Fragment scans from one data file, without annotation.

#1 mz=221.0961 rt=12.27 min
179.0855: 8, 221.0961: 100
